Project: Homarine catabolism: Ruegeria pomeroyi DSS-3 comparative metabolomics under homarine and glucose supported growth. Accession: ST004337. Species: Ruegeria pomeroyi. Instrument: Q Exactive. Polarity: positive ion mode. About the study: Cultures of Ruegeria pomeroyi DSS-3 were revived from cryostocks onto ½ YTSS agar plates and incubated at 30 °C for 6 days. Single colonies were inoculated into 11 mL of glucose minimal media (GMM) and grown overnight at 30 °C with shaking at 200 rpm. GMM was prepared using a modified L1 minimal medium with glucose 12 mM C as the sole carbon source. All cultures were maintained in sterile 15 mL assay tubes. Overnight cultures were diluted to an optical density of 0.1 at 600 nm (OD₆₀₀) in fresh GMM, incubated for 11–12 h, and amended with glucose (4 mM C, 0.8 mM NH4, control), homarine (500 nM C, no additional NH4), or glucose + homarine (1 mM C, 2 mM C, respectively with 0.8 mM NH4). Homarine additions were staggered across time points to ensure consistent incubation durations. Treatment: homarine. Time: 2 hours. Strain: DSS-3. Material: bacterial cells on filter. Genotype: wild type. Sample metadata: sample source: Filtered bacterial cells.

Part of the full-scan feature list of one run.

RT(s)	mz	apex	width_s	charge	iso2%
358	132.1020	5.1e4	16	-	-
358	400.8873	5.0e4	32	-	-
359	141.0428	1.0e5	16	-	-
359	152.0472	6.9e4	37	-	-
359	137.1073	4.6e4	21	-	-
359	244.2635	4.2e4	28	-	-
359	98.9847	4.1e4	23	-	-
360	226.1800	6.7e4	18	-	-
360	226.8139	6.5e4	12	-	-
360	140.9865	4.8e4	8	-	-
361	96.0449	9.9e4	25	-	-
361	123.9539	3.6e4	6	-	-
362	141.5099	5.5e4	17	-	-
363	138.0551	1.2e5	21	-	-
363	343.2954	7.2e4	61	-	-
363	226.1590	7.0e4	36	-	-
364	96.0766	7.7e4	13	-	-
364	277.0947	6.6e4	13	-	-
365	78.0345	7.6e4	12	-	-
365	137.1156	7.6e4	42	-	-
365	106.0529	6.2e4	19	-	-
365	138.0914	1.3e5	275	-	-
365	144.0868	8.9e4	24	-	-
365	315.3006	5.4e4	77	-	-
367	119.0606	1.4e5	25	-	-
367	226.8104	5.8e4	13	-	-
367	79.0419	4.5e4	10	-	-
367	62.9825	3.3e4	6	-	-
367	140.6396	5.6e4	33	-	-
367	256.1656	5.4e4	34	-	-
367	93.0219	4.5e4	123	-	-
367	198.1854	4.2e4	20	-	-
367	89.0350	3.9e4	6	-	-
367	336.3259	3.6e4	74	-	-
368	95.0245	1.6e5	283	-	-
368	208.1696	4.0e4	46	-	-
368	164.0620	3.8e4	12	-	-
369	91.0296	1.3e5	319	-	-
369	220.1332	7.4e4	263	-	-
369	98.0878	6.9e4	24	-	-
369	116.1073	5.2e4	24	-	-
369	141.5100	5.1e4	8	-	-
369	316.2847	3.8e4	12	-	-
370	384.3584	4.7e4	36	-	-
370	313.1757	4.5e4	36	-	-
370	163.0753	3.7e4	39	-	-
370	229.1992	3.2e4	13	-	-
371	99.0557	2.0e5	4	-	-
371	87.0923	2.0e5	7	-	-
371	125.0712	2.0e5	4	-	-
371	113.0713	1.8e5	5	-	-
371	103.0869	1.6e5	6	-	-
371	129.0659	8.1e4	6	-	-
371	109.0763	6.7e4	6	-	-
371	232.1194	5.8e4	7	-	-
372	261.1210	2.0e5	135	-	-
372	313.1432	5.3e4	60	-	-
372	568.2959	3.5e4	8	-	-
373	84.0643	1.4e5	373	-	-
373	680.4796	3.3e4	6	-	-
373	396.9160	3.1e4	44	-	-
374	109.1016	3.7e4	6	-	-
374	115.1233	2.3e4	11	-	-
375	474.8934	3.4e4	28	-	-
375	302.1472	3.3e4	6	-	-
375	151.1311	2.9e4	61	-	-
375	198.1279	2.8e4	10	-	-
376	158.1177	1.1e5	28	-	-
376	391.9606	4.2e4	14	-	-
376	342.2023	3.5e4	32	-	-
377	127.0503	2.8e4	4	-	-
377	126.0915	2.8e4	6	-	-
377	133.0634	2.7e4	13	-	-
377	112.0760	2.6e4	32	-	-
377	160.0969	2.2e4	58	-	-
377	99.0445	1.7e4	7	-	-
377	182.1176	1.6e4	33	-	-
378	256.2635	3.3e4	51	-	-
378	400.2440	2.7e4	32	-	-
378	140.0108	2.1e4	20	-	-
378	134.0965	2.0e4	39	-	-
378	475.2972	1.7e4	35	-	-
379	193.1336	3.3e4	47	-	-
379	144.1383	2.0e4	20	-	-
379	162.0954	1.7e4	36	-	-
380	259.1475	1.9e4	48	-	-
380	95.0496	1.7e4	6	-	-
381	195.0272	6.0e4	27	-	-
381	127.0741	3.8e4	8	-	-
381	156.1019	3.6e4	84	-	-
381	186.1853	2.0e4	49	-	-
381	132.0657	1.7e4	8	-	-
382	273.2536	1.6e4	12	-	-
385	111.0920	2.1e5	4	-	-
385	125.0711	2.0e5	4	-	-
385	99.0670	2.0e5	7	-	-
385	139.0978	1.7e5	4	-	-
385	152.0819	1.5e5	4	-	-
385	138.0663	1.4e5	4	-	-
385	126.1027	1.4e5	4	-	-
385	150.1026	1.4e5	4	-	-
385	109.0764	1.4e5	4	-	-
385	175.0978	1.4e5	9	-	-
385	113.0712	1.3e5	4	-	-
385	85.0766	1.3e5	4	-	-
385	108.0560	1.2e5	4	-	-
385	128.0820	1.2e5	4	-	-
385	148.0869	1.2e5	5	-	-
385	117.0661	1.2e5	4	-	-
385	115.0869	1.1e5	4	-	-
385	156.0768	1.1e5	4	-	-
385	127.0867	1.1e5	4	-	-
385	114.0665	1.1e5	4	-	-
385	206.1033	1.0e5	4	-	-
385	100.0510	9.6e4	4	-	-
385	176.0927	9.2e4	4	-	-
385	232.1194	9.0e4	4	-	-
385	153.0771	8.7e4	4	-	-
385	87.0922	7.3e4	4	-	-
385	139.0866	7.0e4	4	-	-
385	233.1136	7.0e4	7	-	-
385	195.0878	6.3e4	4	-	-
385	204.1241	6.3e4	5	-	-
385	203.1049	5.5e4	7	-	-
385	96.0561	5.5e4	4	-	-
385	111.0668	5.3e4	4	-	-
385	262.1423	4.6e4	5	-	-
385	244.1188	4.3e4	5	-	-
385	121.0762	3.9e4	4	-	-
385	120.0558	3.7e4	3	-	-
385	133.0761	3.3e4	26	-	-
385	217.1075	2.9e4	5	-	-
385	314.1469	2.3e4	6	-	-
385	132.0770	2.3e4	11	-	-
385	103.0507	2.2e4	9	-	-
385	100.0874	2.2e4	4	-	-
385	189.0872	1.8e4	13	-	-
388	84.0643	1.1e5	5	-	-
388	149.0598	1.7e4	54	-	-
389	367.3321	1.7e4	13	-	-
390	188.1281	1.9e4	58	-	-
390	103.9560	1.6e4	17	-	-
395	161.0921	2.2e5	43	-	-
395	141.1134	2.0e5	122	1	-
395	241.1546	1.0e5	322	1	-
395	316.1883	1.0e5	120	-	-
395	274.2740	4.7e4	47	-	-
395	139.0503	3.7e4	30	-	-
395	172.0968	3.2e4	52	-	-
395	133.0634	3.0e4	23	-	-
395	371.3268	3.0e4	4	-	-
395	222.1488	2.9e4	50	-	-
395	211.1693	2.7e4	26	-	-
395	98.0969	2.5e4	19	-	-
395	107.0706	2.4e4	56	-	-
395	154.0863	2.2e4	62	-	-
395	261.1598	2.2e4	9	-	-
395	226.2107	2.1e4	52	-	-
395	275.1038	2.1e4	11	-	-
395	226.8047	2.0e4	30	-	-
395	135.1017	2.0e4	8	-	-
395	394.3523	2.0e4	25	-	-
395	186.1125	1.9e4	34	-	-
395	332.1622	1.8e4	48	-	-
395	371.3629	1.7e4	23	-	-
395	272.2583	1.7e4	40	-	-
395	280.1651	1.6e4	31	-	-
398	87.0923	2.1e5	4	-	-
398	126.1027	2.1e5	4	-	-
398	125.0711	2.1e5	4	-	-
398	117.0661	2.1e5	4	-	-
398	115.0869	2.0e5	4	-	-
398	102.0666	2.0e5	4	-	-
398	84.0562	1.8e5	4	-	-
398	127.0867	1.8e5	4	-	-
398	113.0712	1.8e5	4	-	-
398	128.0820	1.7e5	4	-	-
398	114.0665	1.7e5	4	-	-
398	152.0818	1.7e5	4	-	-
398	150.1026	1.7e5	4	-	-
398	145.0972	1.6e5	4	-	-
398	109.0764	1.4e5	4	-	-
398	138.0663	1.4e5	4	-	-
398	111.0556	1.3e5	4	-	-
398	89.0715	1.3e5	4	-	-
398	100.0510	1.2e5	4	-	-
398	206.1033	1.2e5	4	-	-
398	108.0560	1.2e5	4	-	-
398	139.0866	1.1e5	4	-	-
398	148.0869	1.1e5	5	-	-
398	176.0928	9.8e4	4	-	-
398	99.0921	7.8e4	4	-	-
398	195.0878	7.7e4	4	-	-
398	204.1240	7.1e4	4	-	-
398	96.0561	7.0e4	7	-	-
398	233.1136	7.0e4	5	-	-
398	111.0668	6.1e4	4	-	-
398	156.1132	6.1e4	9	-	-
398	262.1421	5.1e4	5	-	-
398	157.0972	4.8e4	6	-	-
398	198.1236	3.9e4	5	-	-
398	120.0559	3.6e4	8	-	-
398	117.1025	3.4e4	4	-	-
398	215.1032	2.6e4	5	-	-
398	72.0451	1.8e4	12	-	-
398	189.0872	1.6e4	9	-	-
400	174.1853	1.6e4	50	-	-
402	193.1587	1.9e4	60	-	-
403	61.0404	1.4e5	11	-	-
406	115.0869	2.1e5	5	-	-
406	117.0661	2.0e5	4	-	-
406	84.0562	1.9e5	4	-	-
406	126.0663	1.8e5	4	-	-
406	123.0667	1.7e5	10	-	-
406	87.0922	1.6e5	4	-	-
406	103.0870	1.6e5	4	-	-
406	111.0920	1.6e5	4	-	-
406	139.0978	1.6e5	8	-	-
406	169.1084	1.6e5	8	-	-
406	145.0972	1.5e5	4	-	-
406	128.0820	1.4e5	5	-	-
406	127.0867	1.4e5	4	-	-
406	163.0978	1.4e5	5	-	-
406	113.0712	1.4e5	4	-	-
406	125.0711	1.4e5	4	-	-
406	131.0816	1.3e5	6	-	-
406	99.0670	1.3e5	9	-	-
406	126.1027	1.1e5	4	-	-
406	152.0818	1.1e5	4	-	-
406	100.0510	1.1e5	4	-	-
406	149.0822	9.9e4	4	-	-
406	156.0768	9.7e4	5	-	-
406	150.1026	7.8e4	5	-	-
406	206.1032	6.9e4	4	-	-
406	139.0865	6.5e4	4	-	-
406	148.0869	6.4e4	6	-	-
406	176.0925	6.2e4	4	-	-
406	156.1132	5.9e4	7	-	-
406	143.0815	5.8e4	4	-	-
406	108.0560	5.8e4	4	-	-
406	99.0921	5.7e4	4	-	-
406	100.0874	5.0e4	7	-	-
406	71.0611	5.0e4	5	-	-
406	233.1133	4.4e4	4	-	-
406	157.0972	4.1e4	5	-	-
406	155.0814	3.8e4	4	-	-
406	85.0402	3.7e4	5	-	-
406	132.0768	3.3e4	5	-	-
406	200.1335	2.8e4	7	-	-
406	245.1500	2.3e4	17	-	-
407	198.1125	1.8e4	32	-	-
407	227.2005	1.6e4	31	-	-
408	303.1662	6.3e4	42	-	-
408	159.0277	3.1e4	22	-	-
409	137.0458	1.2e5	22	-	-
409	139.0503	3.4e4	8	-	-
410	360.3234	1.7e4	34	-	-
412	80.9485	2.1e4	50	-	-
413	154.0444	1.6e4	57	-	-
414	184.0584	1.8e4	18	-	-
414	322.1186	1.6e4	15	-	-
415	172.1082	2.0e5	4	-	-
415	129.1023	2.0e5	10	-	-
415	206.1034	2.0e5	4	-	-
415	99.0921	1.9e5	4	-	-
415	108.0560	1.9e5	6	-	-
415	195.1231	1.7e5	4	-	-
415	176.0929	1.6e5	4	-	-
415	156.1132	1.5e5	8	-	-
415	129.0660	1.3e5	4	-	-
415	195.0878	1.3e5	4	-	-
415	232.1193	1.2e5	4	-	-
415	233.1140	1.2e5	7	-	-
415	96.0561	1.2e5	6	-	-
415	234.1346	1.2e5	7	-	-
415	157.0972	1.1e5	4	-	-
415	204.1241	1.1e5	4	-	-
415	155.0815	1.0e5	4	-	-
415	111.0668	9.6e4	4	-	-
415	88.0511	8.7e4	4	-	-
415	69.0455	7.6e4	4	-	-
415	100.0397	7.5e4	4	-	-
415	127.0616	7.3e4	4	-	-
415	262.1420	7.0e4	7	-	-
415	130.0612	6.8e4	4	-	-
415	159.0765	6.8e4	4	-	-
415	105.0668	6.4e4	4	-	-
415	114.0552	5.9e4	5	-	-
415	120.0558	5.7e4	3	-	-
415	113.1076	5.6e4	4	-	-
415	127.0503	5.6e4	5	-	-
415	170.1287	5.5e4	5	-	-
415	153.1022	5.1e4	5	-	-
415	244.1188	4.9e4	5	-	-
415	121.0762	4.7e4	5	-	-
415	168.1238	3.9e4	4	-	-
415	93.0452	3.8e4	37	-	-
415	270.1470	3.8e4	8	-	-
415	245.1503	3.7e4	4	-	-
415	257.1501	3.4e4	5	-	-
415	202.1802	3.2e4	8	-	-
415	228.1234	2.9e4	6	-	-
415	171.0765	2.7e4	10	-	-
415	119.0827	2.6e4	14	-	-
415	72.0451	2.4e4	21	-	-
416	165.1387	2.6e4	58	-	-
416	147.9837	2.0e4	50	-	-
417	139.0502	3.1e4	10	-	-
417	478.8648	2.3e4	43	-	-
417	140.1070	1.7e4	50	-	-
417	78.9563	1.6e4	27	-	-
418	130.0500	7.9e4	21	-	-
418	198.1126	1.7e4	8	-	-
419	234.1488	6.6e4	22	-	-
419	116.0709	6.4e4	38	-	-
419	84.0450	5.7e4	18	-	-
419	193.0948	5.3e4	74	-	-
419	128.9536	3.9e4	43	-	-
419	275.1752	2.0e4	61	-	-
419	142.0863	1.9e4	48	-	-
419	144.0656	1.9e4	35	-	-
419	218.9365	1.8e4	36	-	-
420	138.0883	1.6e5	5	-	-
420	120.0657	2.2e4	31	-	-
420	199.1805	1.9e4	15	-	-
421	107.9672	2.3e4	14	-	-
421	292.0355	1.8e4	44	-	-
421	317.1917	1.7e4	58	-	-
422	145.0496	2.8e4	19	-	-
422	355.3683	2.1e4	18	-	-
422	189.1234	1.6e4	10	-	-
423	150.0267	2.9e4	58	-	-
423	172.1696	2.3e4	32	-	-
423	334.3104	1.7e4	23	-	-
425	228.0977	2.2e4	12	-	-
425	199.1693	2.0e4	55	-	-
426	416.8471	1.7e4	10	-	-
428	168.0656	5.2e4	22	-	-
428	445.1648	3.0e4	60	-	-
428	95.0190	1.9e4	12	-	-
428	153.0910	1.6e4	48	-	-
429	144.1019	8.9e4	17	-	-
429	275.1036	1.9e4	8	-	-
429	319.0546	1.8e4	11	-	-
429	189.1387	1.8e4	10	-	-
429	167.1544	1.7e4	14	-	-
429	176.0658	1.6e4	9	-	-
430	166.0832	3.1e4	28	-	-
430	173.1285	2.8e4	18	-	-
431	119.0716	5.2e4	27	-	-
431	162.0088	4.3e4	54	-	-
431	228.0842	3.4e4	14	-	-
431	106.0752	1.9e4	37	-	-
432	198.1250	1.1e5	24	-	-
433	206.1025	5.6e4	18	-	-
433	147.0805	4.2e4	82	-	-
433	151.0945	4.1e4	24	-	-
433	405.1995	2.6e4	35	-	-
433	362.0855	2.1e4	7	-	-
433	218.2115	1.7e4	12	-	-
433	110.0716	2.0e5	6	-	-
433	122.0715	2.0e5	6	-	-
433	124.0871	1.5e5	7	-	-
433	151.0978	1.1e5	5	-	-
433	126.0664	1.1e5	7	-	-
433	167.0928	6.5e4	5	-	-
433	108.0561	5.4e4	9	-	-
433	202.1082	3.2e4	7	-	-
433	148.0869	2.9e4	5	-	-
433	315.1581	1.9e4	11	-	-
434	107.0721	1.5e5	5	-	-
434	198.1292	3.6e4	17	-	-
434	87.1004	1.8e4	14	-	-
435	152.0706	1.9e5	17	-	-
435	222.0197	1.4e5	16	-	-
435	186.0597	1.0e5	15	-	-
435	172.9766	8.1e4	18	-	-
435	111.0668	3.7e4	6	-	-
435	207.0491	2.9e4	8	-	-
435	166.0499	2.5e4	31	-	-
435	174.0138	2.3e4	10	-	-
435	143.1179	2.2e4	15	-	-
435	191.1030	2.0e4	13	-	-
435	356.8803	1.9e4	36	-	-
435	226.1075	1.9e4	8	-	-
436	137.0821	2.1e5	6	-	-
436	140.0818	1.5e5	9	-	-
436	136.0869	9.7e4	7	-	-
436	154.0975	8.6e4	5	-	-
436	149.0822	7.5e4	7	-	-
436	163.0978	6.3e4	6	-	-
436	152.0818	5.5e4	7	-	-
436	165.0772	5.0e4	5	-	-
436	242.1168	5.0e4	15	-	-
436	126.1028	4.6e4	6	-	-
436	85.1742	3.4e4	11	-	-
436	226.7977	3.1e4	11	-	-
436	115.1232	2.6e4	5	-	-
436	257.1500	2.2e4	6	-	-
436	335.1579	2.1e4	25	-	-
